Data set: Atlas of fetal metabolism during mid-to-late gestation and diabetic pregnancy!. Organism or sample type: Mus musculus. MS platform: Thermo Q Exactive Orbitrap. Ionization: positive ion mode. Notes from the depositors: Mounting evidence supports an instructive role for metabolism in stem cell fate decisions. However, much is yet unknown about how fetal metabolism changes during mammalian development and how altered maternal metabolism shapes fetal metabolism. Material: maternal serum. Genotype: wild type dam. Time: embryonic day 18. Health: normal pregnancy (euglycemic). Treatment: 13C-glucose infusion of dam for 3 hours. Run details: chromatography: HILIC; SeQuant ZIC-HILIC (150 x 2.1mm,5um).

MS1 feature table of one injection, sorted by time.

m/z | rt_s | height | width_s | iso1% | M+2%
205.081 | 315 | 5.7e4 | 27 | - | -
616.227 | 315 | 5.1e4 | 21 | - | -
486.367 | 315 | 4.5e4 | 12 | - | -
135.114 | 315 | 3.5e4 | 18 | - | -
382.199 | 315 | 3.5e4 | 39 | - | -
74.061 | 315 | 3.0e4 | 195 | - | -
165.113 | 315 | 2.7e4 | 91 | - | -
139.032 | 315 | 2.6e4 | 15 | - | -
217.118 | 315 | 2.5e4 | 18 | - | -
147.076 | 318 | 3.6e5 | 27 | - | -
261.084 | 318 | 2.3e5 | 18 | - | -
299.305 | 318 | 1.8e5 | 18 | 18 | -
201.018 | 318 | 1.5e5 | 9 | - | -
504.322 | 318 | 1.3e5 | 18 | - | -
336.086 | 318 | 1.1e5 | 15 | - | -
157.060 | 318 | 1.1e5 | 24 | - | -
307.112 | 318 | 8.9e4 | 18 | - | -
134.158 | 318 | 8.4e4 | 30 | - | -
297.289 | 318 | 8.0e4 | 18 | - | -
208.060 | 318 | 7.1e4 | 30 | - | -
563.549 | 318 | 6.8e4 | 15 | - | -
301.010 | 318 | 5.9e4 | 43 | - | -
605.185 | 318 | 5.8e4 | 18 | - | -
509.040 | 318 | 5.6e4 | 30 | - | -
496.338 | 318 | 5.2e4 | 21 | - | -
212.136 | 318 | 5.0e4 | 30 | - | -
373.169 | 318 | 5.0e4 | 24 | - | -
612.175 | 318 | 5.0e4 | 15 | - | -
838.200 | 318 | 4.9e4 | 37 | 72 | -
232.117 | 318 | 4.2e4 | 33 | - | -
543.232 | 318 | 4.1e4 | 12 | - | -
138.072 | 318 | 3.9e4 | 24 | - | -
201.011 | 318 | 3.5e4 | 24 | - | -
296.257 | 318 | 3.1e4 | 65 | - | -
182.048 | 318 | 3.1e4 | 12 | - | -
257.266 | 318 | 2.9e4 | 36 | - | -
404.205 | 318 | 2.8e4 | 21 | - | -
90.092 | 318 | 2.7e4 | 21 | - | -
191.055 | 318 | 2.6e4 | 12 | - | -
191.110 | 318 | 2.6e4 | 70 | - | -
439.182 | 318 | 2.5e4 | 12 | - | -
196.080 | 318 | 2.0e4 | 58 | - | -
371.156 | 321 | 2.9e5 | 27 | 12 | -
239.007 | 321 | 2.4e5 | 33 | - | -
613.171 | 321 | 1.8e5 | 21 | 30 | -
159.076 | 321 | 1.8e5 | 27 | - | -
232.094 | 321 | 1.6e5 | 15 | - | -
212.130 | 321 | 1.5e5 | 18 | - | -
212.175 | 321 | 1.4e5 | 18 | - | -
439.052 | 321 | 1.3e5 | 27 | - | -
146.027 | 321 | 1.1e5 | 52 | - | -
212.011 | 321 | 1.1e5 | 43 | - | -
295.128 | 321 | 1.0e5 | 27 | - | -
339.094 | 321 | 9.6e4 | 15 | - | -
359.120 | 321 | 8.6e4 | 15 | - | -
284.294 | 321 | 8.1e4 | 36 | - | -
101.060 | 321 | 7.6e4 | 27 | - | -
322.051 | 321 | 7.3e4 | 24 | - | -
276.195 | 321 | 7.0e4 | 145 | - | -
443.052 | 321 | 6.5e4 | 12 | - | -
246.109 | 321 | 6.2e4 | 15 | - | -
244.074 | 321 | 6.1e4 | 21 | - | -
382.091 | 321 | 5.7e4 | 18 | - | -
527.051 | 321 | 5.0e4 | 33 | - | -
532.190 | 321 | 4.9e4 | 12 | - | -
839.131 | 321 | 4.3e4 | 18 | - | -
383.216 | 321 | 4.1e4 | 137 | - | -
487.059 | 321 | 3.7e4 | 15 | - | -
320.109 | 321 | 3.5e4 | 21 | - | -
263.236 | 321 | 3.4e4 | 18 | - | -
154.049 | 321 | 2.7e4 | 18 | - | -
200.122 | 321 | 2.5e4 | 21 | - | -
142.086 | 321 | 2.5e4 | 65 | - | -
301.149 | 321 | 2.4e4 | 12 | - | -
171.138 | 321 | 2.3e4 | 21 | - | -
691.147 | 321 | 2.2e4 | 12 | - | -
188.128 | 324 | 3.4e5 | 27 | - | -
261.144 | 324 | 2.6e5 | 30 | 16 | -
222.096 | 324 | 2.6e5 | 37 | 14 | -
263.123 | 324 | 2.4e5 | 30 | 13 | -
623.122 | 324 | 2.4e5 | 24 | 14 | -
279.029 | 324 | 2.4e5 | 24 | - | -
431.063 | 324 | 2.1e5 | 27 | - | -
409.081 | 324 | 2.0e5 | 21 | - | -
147.112 | 324 | 1.9e5 | 30 | - | -
204.086 | 324 | 1.9e5 | 37 | - | -
444.136 | 324 | 1.8e5 | 21 | - | -
201.042 | 324 | 1.7e5 | 18 | - | -
201.044 | 324 | 1.7e5 | 15 | - | -
119.070 | 324 | 1.5e5 | 24 | - | -
200.975 | 324 | 1.5e5 | 21 | - | -
194.048 | 324 | 1.3e5 | 24 | - | -
501.055 | 324 | 1.1e5 | 27 | - | -
412.138 | 324 | 1.0e5 | 21 | - | -
82.989 | 324 | 7.8e4 | 24 | - | -
304.174 | 324 | 7.1e4 | 21 | - | -
165.031 | 324 | 7.0e4 | 21 | - | -
408.086 | 324 | 6.1e4 | 21 | - | -
634.165 | 324 | 5.6e4 | 21 | - | -
430.067 | 324 | 5.4e4 | 24 | - | -
461.188 | 324 | 4.5e4 | 21 | - | -
483.044 | 324 | 4.3e4 | 18 | - | -
630.111 | 324 | 4.1e4 | 21 | - | -
359.183 | 324 | 3.9e4 | 18 | - | -
287.014 | 324 | 3.9e4 | 30 | - | -
642.150 | 324 | 3.4e4 | 21 | - | -
185.164 | 324 | 3.0e4 | 21 | - | -
183.041 | 324 | 3.0e4 | 18 | - | -
266.123 | 324 | 2.7e4 | 27 | - | -
512.097 | 324 | 2.3e4 | 21 | - | -
83.049 | 324 | 2.3e4 | 21 | - | -
816.219 | 327 | 2.3e5 | 27 | 50 | 12
645.105 | 327 | 2.1e5 | 30 | 19 | -
201.082 | 327 | 1.8e5 | 21 | - | -
182.102 | 327 | 1.7e5 | 24 | - | -
631.108 | 327 | 1.5e5 | 21 | - | -
224.112 | 327 | 1.5e5 | 78 | - | -
212.058 | 327 | 1.3e5 | 33 | - | -
653.090 | 327 | 5.9e4 | 27 | - | -
525.164 | 327 | 5.8e4 | 15 | - | -
639.089 | 327 | 5.1e4 | 24 | - | -
512.164 | 327 | 4.4e4 | 18 | - | -
104.082 | 327 | 4.2e4 | 24 | - | -
104.059 | 327 | 4.1e4 | 34 | - | -
104.042 | 327 | 4.1e4 | 24 | - | -
130.061 | 327 | 4.0e4 | 30 | - | -
217.154 | 327 | 3.8e4 | 34 | - | -
661.077 | 327 | 3.8e4 | 24 | - | -
166.107 | 327 | 3.2e4 | 52 | - | -
318.155 | 327 | 3.1e4 | 15 | - | -
845.139 | 327 | 3.1e4 | 21 | - | -
160.966 | 327 | 2.9e4 | 12 | - | -
447.037 | 327 | 2.8e4 | 24 | - | -
104.074 | 327 | 2.6e4 | 33 | - | -
782.566 | 327 | 2.3e4 | 39 | - | -
396.107 | 330 | 3.0e5 | 21 | 11 | -
282.119 | 330 | 2.5e5 | 21 | - | -
526.160 | 330 | 2.4e5 | 18 | 22 | -
518.175 | 330 | 2.4e5 | 18 | 18 | -
118.051 | 330 | 2.0e5 | 24 | - | -
212.061 | 330 | 1.7e5 | 43 | - | -
529.217 | 330 | 1.2e5 | 21 | 21 | -
158.044 | 330 | 1.2e5 | 24 | - | -
212.105 | 330 | 1.1e5 | 37 | - | -
604.137 | 330 | 4.6e4 | 15 | - | -
490.184 | 330 | 4.1e4 | 15 | - | -
461.033 | 330 | 3.2e4 | 30 | - | -
79.532 | 330 | 2.7e4 | 12 | - | -
118.074 | 333 | 2.0e5 | 21 | 11 | -
422.103 | 333 | 1.6e5 | 18 | - | -
259.053 | 333 | 1.5e5 | 27 | - | -
292.149 | 333 | 1.5e5 | 21 | - | -
212.084 | 333 | 1.5e5 | 46 | - | -
339.175 | 333 | 9.4e4 | 21 | - | -
318.279 | 333 | 9.2e4 | 12 | - | -
282.154 | 333 | 8.0e4 | 18 | - | -
104.099 | 333 | 4.7e4 | 27 | - | -
186.076 | 333 | 4.1e4 | 37 | - | -
604.374 | 333 | 4.0e4 | 21 | - | -
421.107 | 333 | 3.8e4 | 21 | - | -
130.049 | 333 | 3.6e4 | 18 | - | -
368.217 | 333 | 3.3e4 | 18 | - | -
216.122 | 333 | 3.0e4 | 40 | - | -
450.094 | 333 | 3.0e4 | 33 | - | -
206.138 | 333 | 1.8e4 | 24 | - | -
616.175 | 336 | 3.0e5 | 103 | 42 | 9
118.082 | 336 | 2.1e5 | 24 | - | -
356.216 | 336 | 2.1e5 | 24 | 19 | -
120.090 | 336 | 1.6e5 | 24 | - | -
212.086 | 336 | 1.2e5 | 33 | - | -
118.095 | 336 | 1.1e5 | 18 | - | -
445.059 | 336 | 1.0e5 | 39 | - | -
130.159 | 336 | 9.4e4 | 31 | - | -
272.088 | 336 | 9.1e4 | 15 | - | -
168.065 | 336 | 9.0e4 | 40 | - | -
164.073 | 336 | 8.5e4 | 21 | - | -
245.076 | 336 | 7.4e4 | 24 | - | -
84.081 | 336 | 6.6e4 | 27 | - | -
130.125 | 336 | 6.0e4 | 21 | - | -
130.101 | 336 | 5.7e4 | 18 | - | -
172.036 | 336 | 4.3e4 | 22 | - | -
500.080 | 336 | 4.2e4 | 18 | - | -
552.157 | 336 | 3.7e4 | 12 | - | -
130.091 | 336 | 3.5e4 | 18 | - | -
351.175 | 336 | 3.4e4 | 15 | - | -
408.107 | 336 | 3.0e4 | 15 | - | -
667.084 | 336 | 2.7e4 | 12 | - | -
241.042 | 336 | 2.3e4 | 15 | - | -
118.053 | 339 | 2.5e5 | 18 | - | -
341.173 | 339 | 2.2e5 | 18 | 15 | -
733.253 | 339 | 1.8e5 | 21 | 44 | -
118.102 | 339 | 1.8e5 | 12 | - | -
124.087 | 339 | 1.5e5 | 235 | - | -
118.068 | 339 | 1.3e5 | 12 | - | -
118.103 | 339 | 1.1e5 | 12 | - | -
162.022 | 339 | 8.7e4 | 69 | - | -
155.010 | 339 | 7.8e4 | 24 | - | -
352.170 | 339 | 6.0e4 | 12 | - | -
212.074 | 339 | 5.9e4 | 21 | - | -
187.107 | 339 | 5.6e4 | 21 | - | -
